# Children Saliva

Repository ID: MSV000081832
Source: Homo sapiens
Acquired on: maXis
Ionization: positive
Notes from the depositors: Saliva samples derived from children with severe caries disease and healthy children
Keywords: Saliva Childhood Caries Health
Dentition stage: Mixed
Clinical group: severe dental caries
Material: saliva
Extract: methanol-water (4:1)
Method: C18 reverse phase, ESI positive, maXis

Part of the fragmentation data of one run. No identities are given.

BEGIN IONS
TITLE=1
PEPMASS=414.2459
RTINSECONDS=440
101.039 8
103.056 6
107.014 8
131.067 7
140.139 6
141.101 7
147.116 9
151.019 6
167.015 10
169.017 7
184.077 6
191.089 8
278.116 6
326.799 7
337.170 6
348.193 7
372.175 6
383.127 6
394.243 8
404.251 7
412.287 10
414.250 100
END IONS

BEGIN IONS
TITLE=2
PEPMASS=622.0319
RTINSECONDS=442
166.091 5
206.941 5
218.094 5
234.938 4
246.984 4
248.922 5
269.938 9
289.940 4
299.250 4
323.211 4
388.078 4
423.414 4
426.829 7
455.975 5
457.977 6
475.994 11
481.193 4
540.002 8
601.398 4
619.013 5
620.343 4
622.029 100
END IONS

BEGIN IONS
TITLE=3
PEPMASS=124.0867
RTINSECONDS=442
97.030 13
113.963 16
114.961 12
115.965 20
124.089 100
END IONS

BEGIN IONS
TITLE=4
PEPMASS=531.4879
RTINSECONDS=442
123.115 17
170.961 5
177.139 5
181.022 4
184.079 6
231.069 6
254.859 6
329.184 6
341.304 4
342.164 7
347.662 7
378.925 4
415.219 6
425.986 5
439.337 4
452.100 5
458.409 7
459.401 5
485.374 7
500.379 5
507.923 4
531.485 100
END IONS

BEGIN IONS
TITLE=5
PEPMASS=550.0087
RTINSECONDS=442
115.961 46
117.961 28
151.983 32
179.140 28
227.001 34
250.277 38
273.155 46
307.043 28
319.161 52
361.160 32
373.215 29
435.820 32
436.495 30
518.389 28
526.989 64
528.990 71
538.512 39
538.994 31
539.510 61
547.362 100
547.400 78
548.373 32
END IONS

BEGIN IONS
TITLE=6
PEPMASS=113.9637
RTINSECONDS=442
113.071 13
113.086 9
113.963 100
113.989 8
114.053 5
114.092 68
END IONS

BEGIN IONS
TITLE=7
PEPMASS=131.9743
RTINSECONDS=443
92.004 43
101.018 57
112.022 48
113.960 100
115.973 34
121.969 29
131.971 49
END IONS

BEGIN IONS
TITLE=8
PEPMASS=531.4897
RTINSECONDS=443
135.126 10
150.005 8
177.086 26
211.974 7
235.254 9
241.177 7
254.291 10
287.237 8
303.187 7
315.179 8
320.331 7
329.189 8
331.323 8
362.264 7
368.977 8
387.157 8
392.338 8
458.400 28
459.398 13
491.270 8
529.328 8
531.484 100
END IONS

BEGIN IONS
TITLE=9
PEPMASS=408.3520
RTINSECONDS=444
137.132 13
155.069 14
156.987 14
167.174 12
170.156 13
184.073 100
185.071 10
186.931 16
192.934 14
201.001 11
219.205 11
264.245 12
264.270 50
305.238 12
365.178 12
385.174 11
391.385 13
391.784 12
398.336 18
399.860 14
406.262 19
406.328 21
END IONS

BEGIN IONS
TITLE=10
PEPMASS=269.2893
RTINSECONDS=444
148.977 100
165.088 99
179.063 77
184.944 58
186.004 71
196.181 74
205.000 75
227.956 87
228.031 23
228.945 65
230.116 61
251.078 58
END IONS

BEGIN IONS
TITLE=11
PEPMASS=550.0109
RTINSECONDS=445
95.115 40
115.960 45
123.127 39
219.012 32
229.916 37
241.125 35
253.192 36
270.087 32
319.164 81
361.170 66
391.320 32
411.331 37
426.251 33
426.996 34
461.775 41
494.276 45
514.223 35
526.989 100
527.496 32
527.987 60
547.363 66
547.544 34
END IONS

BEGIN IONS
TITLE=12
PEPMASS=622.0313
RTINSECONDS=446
115.957 6
226.906 5
229.924 4
244.084 4
247.974 4
290.004 4
292.929 4
329.954 4
333.961 4
337.305 7
349.300 5
353.955 6
393.976 8
435.323 5
456.803 6
468.246 5
486.144 6
540.008 10
540.028 11
558.025 6
619.389 5
622.028 100
END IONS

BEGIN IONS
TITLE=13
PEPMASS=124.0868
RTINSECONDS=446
113.961 7
124.086 100
END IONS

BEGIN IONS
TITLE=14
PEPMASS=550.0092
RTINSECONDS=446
117.959 24
132.079 25
135.121 23
185.078 27
268.985 30
269.091 24
289.190 36
313.022 28
319.160 50
334.196 38
361.173 97
428.259 40
474.424 29
492.970 25
506.197 23
526.499 30
526.995 100
528.007 36
533.783 25
539.489 30
547.371 66
548.389 45
END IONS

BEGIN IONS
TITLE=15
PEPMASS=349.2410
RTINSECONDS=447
85.100 20
102.985 15
120.996 100
158.986 20
161.025 20
161.094 18
163.042 12
199.111 15
285.180 17
290.192 12
291.203 22
305.860 12
307.196 34
307.227 23
308.192 17
310.217 14
311.122 15
325.208 12
333.234 14
333.294 27
334.278 18
347.289 34
END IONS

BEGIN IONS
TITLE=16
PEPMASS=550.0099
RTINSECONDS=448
111.065 26
207.087 24
223.073 26
239.073 26
281.050 34
285.011 25
315.182 24
319.162 76
320.174 28
330.938 26
333.178 24
361.176 31
369.205 25
453.949 32
526.296 28
526.988 92
527.489 43
537.482 26
546.503 26
547.376 100
547.517 26
548.378 70
END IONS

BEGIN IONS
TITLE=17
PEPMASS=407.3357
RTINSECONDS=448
89.054 14
100.113 14
124.999 12
184.072 100
184.115 14
194.982 8
205.193 10
245.798 8
253.259 9
264.265 71
265.264 21
293.146 10
298.256 10
319.072 8
362.301 7
368.210 8
370.257 11
398.339 16
399.333 11
399.850 8
405.283 11
405.355 10
END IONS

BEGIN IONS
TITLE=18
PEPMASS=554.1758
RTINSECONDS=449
207.031 25
223.063 65
224.063 9
225.043 20
250.969 7
266.017 6
266.998 25
268.988 6
281.051 22
282.051 12
285.009 15
286.010 10
297.086 14
298.081 7
299.061 38
300.061 6
355.070 59
356.069 18
357.064 8
371.101 100
372.100 41
373.100 23
END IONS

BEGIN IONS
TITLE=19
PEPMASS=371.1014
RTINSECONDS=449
149.048 18
183.001 8
248.978 13
250.968 12
251.198 9
253.197 10
260.029 8
265.029 15
267.002 41
281.031 14
285.010 65
285.059 8
299.060 31
300.059 13
331.250 10
331.925 9
355.069 100
355.287 13
356.070 36
357.099 9
369.302 14
371.101 45
END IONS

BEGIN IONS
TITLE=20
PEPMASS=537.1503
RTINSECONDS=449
207.033 16
223.063 40
224.067 15
225.040 13
226.045 10
232.055 8
251.962 8
256.955 9
267.000 28
281.048 27
285.009 27
286.008 8
299.063 30
300.065 10
355.073 89
356.070 14
360.026 9
371.100 100
372.105 35
373.101 14
501.317 10
534.275 8
END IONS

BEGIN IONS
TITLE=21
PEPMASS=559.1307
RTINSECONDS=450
223.064 2
225.057 6
226.049 2
226.106 2
227.042 2
283.045 4
300.076 3
301.054 2
357.067 4
359.078 2
371.101 4
372.097 4
373.101 9
374.103 4
375.093 2
426.808 2
469.354 2
497.301 4
505.805 1
557.300 2
557.394 3
559.131 100
END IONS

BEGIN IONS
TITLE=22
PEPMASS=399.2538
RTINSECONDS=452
160.989 3
169.031 2
171.000 3
176.984 4
183.051 2
205.021 2
215.038 2
315.166 5
317.161 2
329.174 4
333.172 13
335.165 2
351.184 4
352.192 2
356.200 2
361.270 2
374.202 10
375.210 3
376.194 3
397.206 2
397.282 2
399.253 100
END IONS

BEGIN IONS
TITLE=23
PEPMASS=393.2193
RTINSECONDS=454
165.037 11
173.009 27
243.094 12
283.149 10
307.136 19
309.152 29
311.166 72
312.168 19
313.166 21
314.169 9
327.163 12
329.176 100
330.181 16
331.179 35
347.187 60
348.191 11
349.188 19
352.193 58
353.195 17
370.203 27
372.208 20
393.218 12
END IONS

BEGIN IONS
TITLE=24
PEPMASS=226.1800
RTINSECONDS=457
99.068 9
107.084 16
109.103 34
115.095 12
121.100 20
128.107 18
131.095 20
145.109 23
161.973 13
163.147 11
173.097 12
173.131 53
174.099 15
175.149 11
184.970 13
191.146 100
200.973 15
201.973 34
208.171 26
208.942 10
209.161 56
226.182 93
END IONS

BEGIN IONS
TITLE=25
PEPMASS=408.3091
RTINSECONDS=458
133.085 14
139.144 12
155.143 12
179.152 14
184.074 100
187.073 13
187.111 12
192.139 13
206.150 11
207.163 12
221.172 55
222.187 12
236.158 20
243.177 12
250.175 50
264.267 41
265.279 18
266.169 21
321.214 11
362.297 11
391.323 11
406.344 20
END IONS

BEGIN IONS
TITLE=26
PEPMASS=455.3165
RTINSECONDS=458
101.073 27
123.037 21
125.089 22
175.021 17
180.041 30
184.067 21
190.177 25
215.107 42
225.098 31
263.193 17
271.990 25
273.003 18
309.154 21
329.171 60
353.191 20
357.202 21
387.205 18
396.286 18
413.317 17
435.295 25
453.297 100
453.354 42
END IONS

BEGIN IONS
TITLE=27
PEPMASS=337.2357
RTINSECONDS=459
97.108 8
123.039 4
125.021 5
127.113 5
145.012 5
153.117 6
169.125 5
170.995 5
193.079 6
195.101 5
199.112 6
203.180 8
228.038 5
277.218 5
292.150 7
301.081 6
301.294 5
308.138 6
325.116 6
335.178 5
335.259 4
337.233 100
END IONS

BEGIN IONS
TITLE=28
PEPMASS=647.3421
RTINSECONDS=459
157.074 6
177.111 5
210.021 5
249.113 5
252.975 5
265.100 10
307.993 5
313.311 8
317.131 5
353.271 5
359.055 5
381.311 5
384.241 6
421.314 6
459.335 5
518.236 5
567.461 7
626.983 6
627.485 5
627.573 5
645.117 5
647.346 100
END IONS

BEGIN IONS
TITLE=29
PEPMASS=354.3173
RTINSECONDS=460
83.085 11
95.027 10
97.043 10
99.064 17
112.067 11
113.076 16
113.963 12
131.090 18
139.105 9
141.114 13
167.105 11
203.992 10
243.219 10
249.185 34
262.886 9
296.277 9
313.292 35
314.294 16
331.302 100
332.308 19
337.345 11
354.318 70
END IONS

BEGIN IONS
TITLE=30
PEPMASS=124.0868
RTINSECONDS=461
113.965 9
124.086 100
END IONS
